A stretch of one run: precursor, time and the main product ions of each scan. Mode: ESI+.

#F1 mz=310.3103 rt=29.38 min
107.1132 290
128.0759 661
135.1484 525
139.0092 81
142.1364 999
142.8690 185
149.1929 171
156.1385 526
156.9764 105
163.2096 152
170.1814 591
198.1762 229
212.2189 351
226.1555 431
229.2018 100
240.2897 392
243.0240 610
247.3039 283
250.2917 88
251.9873 65
254.3031 423
265.1604 68
266.1446 222
267.2296 97
268.3080 117
268.8865 240
274.2030 108
275.2297 76

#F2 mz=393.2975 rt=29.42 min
149.0087 136
150.0425 46
266.9230 35
281.1610 999
282.0603 185
325.0536 80

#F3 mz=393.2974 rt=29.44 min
149.1340 241
150.0072 130
150.9414 30
166.9662 37
167.8798 56
279.9462 96
281.1146 999
282.1436 199
295.1129 32
308.9614 35
312.3494 30
325.0577 103

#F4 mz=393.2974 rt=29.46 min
149.1159 385
150.1660 145
166.9998 125
167.9136 185
267.8968 31
280.0735 59
281.1985 999
282.2260 102
307.0151 50
308.3777 66
312.3523 67
321.2509 30
324.9999 115
325.8283 70
332.3651 31
393.3006 49

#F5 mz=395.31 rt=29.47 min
150.9598 72
152.1139 99
172.0351 83
208.9181 110
216.9909 130
226.9587 64
228.2301 180
247.2376 118
258.0725 84
258.9424 479
259.9246 661
266.7059 58
269.8340 125
278.7910 77
281.1484 276
282.2232 229
283.0350 77
285.1199 63
298.3654 108
309.0062 119
310.0264 192
326.9817 999
328.0806 311
332.4000 87
338.0446 212
339.2121 58
348.6831 106
367.1837 112

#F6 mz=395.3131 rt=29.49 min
200.0702 166
206.9351 161
210.8731 111
216.8319 420
223.2800 96
224.9108 167
258.8997 858
260.0830 133
267.1160 358
268.7418 173
277.7570 191
282.2667 470
283.2701 702
293.8759 129
296.2346 350
310.0975 163
310.8555 496
312.2109 710
314.1657 335
326.9013 909
328.0163 999
333.3698 158
336.9765 579
338.0256 116
348.3639 105
351.8000 106
353.0562 280
354.0533 138

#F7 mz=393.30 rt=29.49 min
137.0798 43
149.1196 609
150.1087 471
167.0257 338
168.1293 140
188.0757 67
194.1559 60
206.7554 52
226.8350 54
256.7835 40
265.8317 39
268.1962 57
275.2432 92
276.8993 93
278.7458 234
279.8110 64
281.1418 999
282.1819 209
307.8746 64
308.7734 200
312.3819 99
324.1951 42
325.0889 421
333.0737 123
337.1205 63
338.1741 77
344.1248 49
352.7126 114

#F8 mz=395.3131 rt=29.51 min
167.1318 98
172.1275 67
182.8784 56
207.1667 49
208.9968 145
210.9753 96
212.1117 72
213.0310 113
219.1276 142
226.2188 74
248.7997 109
252.0465 54
258.7610 248
259.9474 999
274.1160 59
297.1953 114
313.2598 170
327.2038 162
327.9181 329
337.2173 198
338.2337 144
339.2951 65
345.4055 190
347.9963 124
349.1284 103
349.8634 58
358.7963 72
380.0266 80

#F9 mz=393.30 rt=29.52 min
149.1017 297
150.0502 207
159.1594 45
164.1517 85
167.0820 35
207.0005 65
216.8790 54
256.9944 59
260.2986 34
266.8997 70
268.9677 86
281.2795 999
282.2221 149
292.9931 42
308.2033 35
308.7594 60
312.2322 131
323.1304 37
325.1567 201
332.1949 52
335.3687 36
346.9989 56
348.0709 56
349.8213 48
361.2832 38

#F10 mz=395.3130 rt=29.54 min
132.8801 113
206.1262 113
208.8322 186
226.1868 236
258.8368 329
259.9602 999
268.9504 322
281.0334 250
282.0852 493
288.8802 106
294.8812 409
297.2034 123
309.9733 264
310.8299 335
312.3695 343
313.2818 337
326.7701 800
327.3207 569
327.9377 126
336.1560 141
337.0487 610
339.3973 608
348.3640 205
349.2428 444
349.7543 234
352.1432 568
360.0133 203
367.2063 130

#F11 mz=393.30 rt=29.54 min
149.0543 748
150.1675 531
152.0286 44
167.0400 193
168.1292 47
226.0817 46
242.2340 61
248.2177 44
257.0744 43
265.1928 40
265.9434 68
266.7817 123
275.0016 61
277.1220 39
279.9820 55
281.2513 999
282.2425 362
309.2787 142
310.0417 91
312.3804 107
324.1923 145
324.8109 269
325.3289 177
325.9798 43
347.0329 69
349.2226 40
351.9532 69
359.2814 86

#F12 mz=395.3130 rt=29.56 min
199.8634 108
208.8512 290
210.8124 174
227.1101 71
235.0379 159
248.1095 78
256.2474 101
258.8902 554
260.0432 999
282.0943 616
282.9565 262
284.1352 65
286.2893 91
308.8516 236
310.9627 195
326.1363 64
327.0363 927
327.8800 337
335.3274 229
336.2298 178
337.3767 190
338.1494 135
349.2372 460
351.1786 186
352.1656 129
353.1937 90
354.1736 210
366.4483 84

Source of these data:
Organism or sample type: Thalassiosira pseudonana
Acquired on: Thermo Scientific LTQ FT Ultra
Preparation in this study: Extracts reconstituted in 90:10 water:acetonitrile; reverse-phase Synergi Fusion-RP column; LTQ FT Ultra, ESI positive, m/z 100-1000.
Method: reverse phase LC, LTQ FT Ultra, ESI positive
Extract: 90:10 water:acetonitrile
Title: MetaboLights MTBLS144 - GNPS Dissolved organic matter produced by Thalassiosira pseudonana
